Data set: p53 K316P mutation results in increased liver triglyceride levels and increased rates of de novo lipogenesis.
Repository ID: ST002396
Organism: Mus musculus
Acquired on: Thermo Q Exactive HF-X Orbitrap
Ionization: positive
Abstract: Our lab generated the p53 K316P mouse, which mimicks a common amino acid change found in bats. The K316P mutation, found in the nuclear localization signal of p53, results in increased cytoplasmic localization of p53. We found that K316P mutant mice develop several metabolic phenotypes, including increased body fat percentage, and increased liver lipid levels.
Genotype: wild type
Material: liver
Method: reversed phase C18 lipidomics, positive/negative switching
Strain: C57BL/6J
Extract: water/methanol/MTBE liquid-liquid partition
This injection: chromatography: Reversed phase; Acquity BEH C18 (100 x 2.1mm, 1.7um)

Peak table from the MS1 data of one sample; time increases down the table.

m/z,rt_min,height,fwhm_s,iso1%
566.4191,6.79,7.0e5,11,39
816.6411,6.93,7.2e5,61,42
370.4321,6.95,6.8e5,65,-
460.4147,6.95,5.6e5,12,-
820.5494,6.97,1.2e6,13,54
772.6139,6.97,5.8e5,74,37
822.4821,6.99,1.4e7,10,52
219.1744,6.99,8.3e6,10,16
801.5525,6.99,7.5e6,10,58
806.5079,6.99,2.9e6,10,45
203.1432,6.99,1.4e6,10,16
828.5635,6.99,1.2e6,10,57
788.5436,6.99,5.4e5,12,45
826.5939,7.01,5.6e5,13,53
411.3447,7.03,6.9e5,12,-
772.6538,7.03,6.8e5,17,52
506.4574,7.03,6.7e5,15,-
484.4362,7.05,1.9e6,10,31
460.3763,7.05,1.9e6,22,26
546.4496,7.05,1.3e6,19,33
790.5567,7.05,5.5e5,13,-
368.4253,7.08,1.7e7,107,26
656.5078,7.08,7.6e5,18,55
852.6112,7.08,5.2e5,15,68
354.4094,7.10,4.9e6,11,28
756.5539,7.10,1.4e6,12,47
661.4650,7.10,1.3e6,16,41
772.5489,7.17,2.5e6,13,41
818.5877,7.17,8.0e5,21,-
340.3938,7.24,6.4e6,13,26
796.5476,7.24,1.3e6,19,53
921.4359,7.24,5.9e5,8,45
385.2738,7.26,2.1e7,11,27
889.4990,7.26,9.0e6,10,56
867.5173,7.26,6.1e6,11,54
884.5438,7.26,6.1e6,11,57
911.4811,7.26,4.0e6,11,52
816.5746,7.26,1.5e6,18,51
798.5637,7.26,1.5e6,15,53
905.4708,7.26,1.3e6,11,58
849.5065,7.26,1.2e6,10,48
840.5744,7.26,1.1e6,14,44
927.4554,7.26,7.7e5,11,60
695.5032,7.26,6.9e5,11,67
429.3189,7.26,5.2e5,15,-
780.5541,7.28,9.1e5,15,45
774.5637,7.33,2.7e6,23,47
493.3502,7.33,1.3e6,17,30
804.5542,7.33,8.2e5,11,53
590.4756,7.33,7.9e5,14,35
572.4656,7.33,7.2e5,48,28
531.2578,7.33,7.0e5,11,31
487.2314,7.33,6.8e5,11,-
266.1728,7.33,6.1e5,12,-
727.6167,7.33,5.6e5,33,-
326.3782,7.35,1.7e6,15,-
360.3237,7.35,1.7e6,8,25
344.3499,7.35,8.9e5,8,21
327.2531,7.35,8.1e5,21,20
455.3134,7.35,6.3e5,95,-
624.4470,7.35,5.7e5,11,-
338.3417,7.38,1.7e7,11,23
370.4045,7.38,3.8e6,11,26
312.3260,7.38,3.4e6,17,23
606.4494,7.38,2.4e6,10,39
675.6763,7.38,2.1e6,11,57
321.3152,7.38,1.3e6,11,23
602.4157,7.38,8.5e5,10,33
814.5589,7.38,6.9e5,19,51
580.4340,7.40,8.7e6,10,36
441.2978,7.40,1.8e6,107,28
568.4273,7.40,5.7e5,10,50
772.5488,7.47,2.1e6,11,49
425.3603,7.47,6.6e5,11,26
598.4813,7.47,6.3e5,33,-
361.2737,7.49,1.8e6,13,26
865.4988,7.49,1.6e6,11,49
843.5119,7.49,1.1e6,21,37
860.5443,7.49,1.0e6,11,60
887.4818,7.49,8.4e5,11,52
387.2905,7.54,7.7e5,11,31
891.5150,7.54,5.8e5,11,52
822.5650,7.58,4.5e6,11,52
826.5391,7.58,3.2e6,10,56
493.3502,7.60,8.0e5,37,-
756.6224,7.60,6.7e5,10,-
480.2784,7.63,1.9e6,10,23
726.6122,7.63,1.5e6,14,-
462.2675,7.63,1.0e6,10,27
728.6267,7.63,5.9e5,11,30
874.7866,7.65,1.5e7,6,55
385.2741,7.65,1.1e7,11,29
337.2740,7.65,1.1e7,10,23
872.7715,7.65,9.5e6,6,65
876.8002,7.65,8.3e6,6,51
575.5044,7.65,7.7e6,6,40
577.5199,7.65,6.5e6,6,46
900.8017,7.65,6.2e6,6,64
601.5203,7.65,5.5e6,6,46
819.5180,7.65,5.3e6,10,43
836.5447,7.65,5.1e6,10,56
898.7862,7.65,4.8e6,6,67
848.7705,7.65,4.1e6,6,69
603.5355,7.65,4.0e6,6,52
902.8158,7.65,3.6e6,6,67
879.7419,7.65,3.4e6,6,58
850.7842,7.65,2.9e6,6,43
896.7715,7.65,2.7e6,6,-
846.7556,7.65,2.3e6,6,73
760.5845,7.65,2.2e6,7,-
870.7558,7.65,2.2e6,7,-
877.7281,7.65,2.0e6,7,-
881.7566,7.65,2.0e6,6,-
415.2119,7.65,2.0e6,6,-
573.4888,7.65,1.8e6,6,-
922.7852,7.65,1.7e6,10,-
905.7575,7.65,1.3e6,8,-
637.3063,7.65,1.3e6,6,-
895.7176,7.65,1.2e6,8,-
903.7440,7.65,1.2e6,4,-
551.5042,7.65,1.1e6,6,-
549.4889,7.65,1.1e6,6,-
907.7727,7.65,1.0e6,6,-
801.5055,7.65,9.9e5,10,-
647.5067,7.65,9.5e5,10,53
421.3793,7.65,7.2e5,17,28
856.7441,7.65,6.7e5,10,-
873.4360,7.65,6.6e5,7,-
841.4999,7.67,7.4e6,11,49
863.4819,7.67,3.2e6,13,51
857.4720,7.67,1.0e6,10,46
819.7669,7.67,6.4e5,19,51
879.4559,7.67,5.8e5,13,49
724.5967,7.67,5.6e5,23,63
433.3793,7.67,5.5e5,48,-
929.4475,7.70,3.4e6,9,77
740.6282,7.70,2.1e6,20,44
770.6398,7.70,1.3e6,28,46
738.6123,7.70,1.1e6,23,46
435.3950,7.72,2.3e6,25,31
826.5945,7.72,9.2e5,13,47
621.4894,7.72,6.8e5,10,42
714.6511,7.72,5.1e5,13,-
754.6434,7.75,4.6e6,14,50
752.6281,7.75,2.2e6,14,46
776.5763,7.77,9.2e5,24,50
780.5172,7.80,9.9e5,10,46
852.6111,7.80,7.0e5,11,48
784.4915,7.82,1.4e6,8,53
796.5498,7.82,1.1e6,23,-
766.6433,7.82,5.3e5,16,44
768.6593,7.84,9.5e5,19,47
726.5051,7.84,7.1e5,10,37
604.4612,7.84,7.0e5,8,-
805.5547,7.84,5.5e5,14,-
798.5644,7.87,2.7e6,11,44
387.2896,7.87,1.5e6,13,26
891.5145,7.87,1.1e6,10,52
886.5587,7.87,8.3e5,10,48
869.5329,7.87,6.5e5,10,57
802.5384,7.89,8.0e6,43,48
361.2739,7.89,1.4e6,20,27
597.4882,7.89,1.4e6,11,49
363.2896,7.89,6.8e5,10,-
812.5433,7.89,6.7e5,10,53
817.4990,7.91,1.4e6,11,58
653.4414,7.91,1.2e6,9,42
839.4819,7.91,8.8e5,10,52
874.5375,7.91,8.6e5,9,48
795.5164,7.91,6.8e5,10,-
852.5545,7.94,9.0e6,9,54
776.5244,7.96,8.5e5,18,50
592.4699,7.96,7.2e5,9,-
548.4654,7.98,3.6e6,11,31
594.4499,7.98,1.8e6,8,33
566.4551,7.98,1.7e6,8,27
606.4765,7.98,1.4e6,10,35
810.5643,7.98,5.8e5,10,62
774.5642,8.01,2.8e6,20,55
508.4731,8.01,1.9e6,10,37
702.5069,8.03,1.1e6,10,69
337.2737,8.06,6.6e6,11,23
800.5204,8.06,5.4e6,9,48
793.4991,8.06,2.8e6,10,46
816.4895,8.06,1.5e6,9,-
815.4811,8.06,1.4e6,10,-
771.5163,8.06,1.1e6,10,32
469.3292,8.06,1.0e6,38,-
772.5518,8.06,9.1e5,20,37
788.5454,8.06,8.2e5,8,-
574.4806,8.08,1.3e7,13,36
534.4883,8.08,7.5e6,10,41
856.5124,8.08,4.6e6,12,59
671.5035,8.08,2.6e6,12,45
590.4544,8.08,1.8e6,12,40
784.5857,8.08,7.1e5,10,54
596.5358,8.08,6.2e5,9,-
900.4751,8.08,5.5e5,13,54
689.4938,8.08,5.3e5,30,47
760.4917,8.11,1.4e6,22,52
878.4954,8.11,1.2e6,12,55
619.4717,8.11,7.6e5,18,34
913.7617,8.11,5.7e5,33,-
850.5357,8.13,7.5e6,15,59
766.5376,8.15,3.1e6,9,44
800.5785,8.15,2.8e6,12,55
810.5073,8.15,1.9e6,9,57
866.5075,8.15,1.4e6,20,80
725.5313,8.15,6.5e5,9,50
669.4863,8.15,6.4e5,7,58
389.3050,8.15,5.6e5,10,-
752.5220,8.18,3.8e6,12,46
430.3798,8.18,3.2e6,9,32
429.3726,8.18,2.8e6,7,-
469.3654,8.18,1.4e6,7,34
512.4674,8.18,1.1e6,10,38
755.6486,8.20,1.5e6,9,27
826.5928,8.20,1.0e6,13,53
1203.8584,8.20,8.3e5,111,-
791.7130,8.20,6.4e5,9,-
808.5852,8.20,5.7e5,12,-
790.7142,8.20,5.5e5,10,-
600.4964,8.23,5.7e6,36,31
329.1670,8.23,1.2e6,9,-
916.7558,8.25,1.5e6,28,-
1215.7696,8.28,7.4e5,12,82
824.5217,8.28,7.2e5,16,-
1231.7441,8.28,6.7e5,9,89
363.2895,8.28,6.4e5,15,-
592.4925,8.28,5.4e5,9,-
878.5697,8.30,3.1e7,9,60
900.5520,8.30,3.2e6,9,63
820.5494,8.30,2.3e6,10,-
1210.8141,8.30,1.9e6,9,82
796.5491,8.30,1.6e6,12,49
916.5241,8.30,7.3e5,6,58
782.5681,8.30,5.7e5,6,-
798.5644,8.32,5.5e6,12,52
618.5075,8.32,3.0e6,16,44
865.4973,8.32,1.9e6,10,-
802.5920,8.32,1.2e6,28,52
562.4822,8.32,1.2e6,10,48
620.4924,8.32,1.2e6,13,55
365.1056,8.32,1.0e6,57,-
522.4888,8.32,8.7e5,9,-
821.5322,8.35,3.2e6,7,31
911.6161,8.35,2.7e6,9,63
830.4717,8.35,1.7e6,9,35
854.4995,8.35,1.7e6,10,74
606.5206,8.35,1.0e6,7,-
917.7607,8.35,9.5e5,28,-
759.5720,8.35,8.4e5,7,70
824.4631,8.35,7.3e5,9,-
643.4544,8.35,6.0e5,12,-
786.5066,8.37,3.1e7,9,52
645.4877,8.37,1.3e7,9,54
816.5529,8.37,1.0e7,9,51
385.2737,8.37,7.2e6,9,25
339.2893,8.37,6.8e6,10,24
832.5127,8.37,6.3e6,13,58
808.4887,8.37,5.5e6,9,46
647.5028,8.37,4.5e6,14,39
560.5036,8.37,3.1e6,26,44
838.5624,8.37,2.8e6,9,50
824.5785,8.37,2.1e6,32,49
853.5567,8.37,1.3e6,10,-
858.7554,8.37,1.1e6,17,-
783.4357,8.37,1.1e6,7,-
905.5133,8.37,1.0e6,11,53
284.3312,8.37,7.6e5,146,-
889.6310,8.37,6.2e5,6,-
842.5091,8.39,1.5e7,9,76
1608.1021,8.39,6.3e6,7,127
355.2840,8.39,1.4e6,17,-
1201.8659,8.39,1.2e6,44,-
883.5304,8.39,1.0e6,10,-
740.6265,8.39,9.9e5,9,-
1590.0528,8.39,9.8e5,9,91
343.2953,8.39,9.0e5,17,-
616.4687,8.39,8.3e5,20,-
848.5799,8.39,8.0e5,12,-
741.6301,8.39,7.9e5,9,-
782.5338,8.39,7.9e5,7,-
551.5030,8.39,5.8e5,11,-
869.5308,8.39,5.7e5,11,-
600.4679,8.39,5.7e5,13,-
421.3783,8.39,5.4e5,9,-
776.5195,8.42,1.3e7,13,50
767.4603,8.42,4.2e6,9,46
808.5627,8.42,3.1e6,7,-
792.4922,8.42,2.4e6,20,55
911.5105,8.42,2.1e6,9,40
702.5062,8.42,1.3e6,7,-
516.4262,8.42,1.1e6,16,29
717.4457,8.42,8.9e5,9,-
625.5113,8.42,8.2e5,10,-
556.4420,8.42,7.0e5,35,-
811.5628,8.42,6.9e5,9,-
244.2908,8.42,6.5e5,14,-
302.1892,8.42,6.0e5,13,-
521.3813,8.44,1.7e6,20,-
884.4914,8.44,8.7e5,7,78
602.5113,8.47,7.3e6,7,44
750.5043,8.47,1.5e6,7,-
914.7399,8.47,1.3e6,26,42
576.4987,8.47,1.0e6,6,-
536.5034,8.47,7.1e5,7,-
365.2776,8.47,7.0e5,39,-
728.5220,8.49,1.5e7,8,44
736.4896,8.49,3.4e6,8,49
563.5223,8.49,2.1e6,7,-
702.5479,8.49,1.7e6,6,65
618.4831,8.49,1.1e6,6,-
608.4646,8.51,2.2e7,7,34
836.5234,8.51,6.2e6,7,63
850.5946,8.51,3.6e6,11,-
630.4467,8.51,2.2e6,8,-
595.4720,8.51,2.1e6,6,-
790.5373,8.51,1.6e6,9,-
826.5910,8.51,1.5e6,6,-
800.5200,8.54,1.3e7,8,54
599.5033,8.54,8.8e6,14,-
822.5648,8.54,4.0e6,8,-
816.4947,8.54,3.4e6,6,-
1580.0681,8.54,2.9e6,10,101
786.5596,8.54,2.4e6,10,-
1558.0842,8.56,2.1e7,7,109
772.5486,8.56,1.8e7,7,47
1534.0843,8.56,1.4e7,7,96
892.5242,8.56,8.9e6,10,57
1656.0976,8.56,7.3e6,7,119
1632.0960,8.56,6.1e6,7,75
1708.1341,8.56,5.6e6,6,94
757.5476,8.56,3.6e6,20,-
808.5132,8.56,3.6e6,11,-
1557.0727,8.56,2.7e6,8,-
880.4783,8.56,1.8e6,12,-
518.3230,8.56,1.7e6,7,-
887.5125,8.56,1.5e6,12,-
340.3570,8.56,1.4e6,15,-
332.3311,8.56,8.8e5,77,-
818.5091,8.58,2.9e7,10,56
1582.0813,8.58,2.4e7,7,102
1658.1144,8.58,2.0e7,7,78
743.4624,8.58,7.5e6,10,39
218.7126,8.58,5.1e6,7,-
1599.0584,8.58,3.4e6,7,117
1624.0641,8.58,2.8e6,7,-
361.2727,8.58,2.8e6,8,-
1617.0751,8.58,1.8e6,11,-
759.4355,8.58,1.8e6,8,-
548.5029,8.58,1.5e6,21,-
880.5827,8.61,1.3e7,8,55
1606.0821,8.61,1.1e7,7,112
1542.0565,8.61,4.1e6,4,85
1184.8402,8.61,3.3e6,88,-
860.4943,8.61,1.5e6,11,-
1608.0983,8.63,3.2e7,7,95
842.5089,8.63,2.3e7,7,51
792.5531,8.63,1.9e7,8,53
1566.0504,8.63,4.7e6,7,98
429.3723,8.63,2.6e6,27,-
810.5615,8.63,1.3e6,22,-
766.5372,8.65,9.0e6,8,49
767.4609,8.65,5.4e6,7,58
218.7172,8.65,1.8e6,17,-
911.5125,8.65,1.5e6,7,-
576.4976,8.68,1.6e6,5,-
632.5277,8.70,1.6e7,7,34
618.5118,8.70,1.5e7,7,36
575.4448,8.70,4.5e6,7,-
602.5114,8.72,1.6e7,8,33
1061.8081,8.72,1.4e7,7,76
345.2089,8.72,7.4e6,7,-
534.4066,8.72,4.4e6,7,-
573.4875,8.72,3.5e6,19,-
337.2733,8.74,7.8e6,8,-
339.2891,8.74,6.7e6,10,30
563.5227,8.74,6.5e6,8,-
795.5168,8.74,3.8e6,5,-
1099.7744,8.74,3.5e6,5,-
678.5066,8.74,2.8e6,5,-
618.4852,8.74,2.6e6,12,-
242.2842,8.77,2.7e7,481,-
1634.1160,8.77,2.3e7,14,91
569.3847,8.77,1.4e7,10,40
585.3576,8.77,7.0e6,8,30
268.2632,8.77,2.1e6,22,-
880.7476,8.77,1.9e6,16,-
430.3760,8.77,1.3e6,10,-
564.4287,8.79,2.6e7,7,35
1682.1146,8.79,1.6e7,7,112
671.5035,8.79,1.1e7,8,58
675.5426,8.79,1.1e7,8,49
547.4021,8.79,8.1e6,8,43
736.4920,8.79,7.0e6,8,54
1642.0836,8.79,6.3e6,5,136
826.5955,8.79,4.4e6,9,44
920.5379,8.79,3.4e6,10,-
834.5056,8.79,2.9e6,5,-
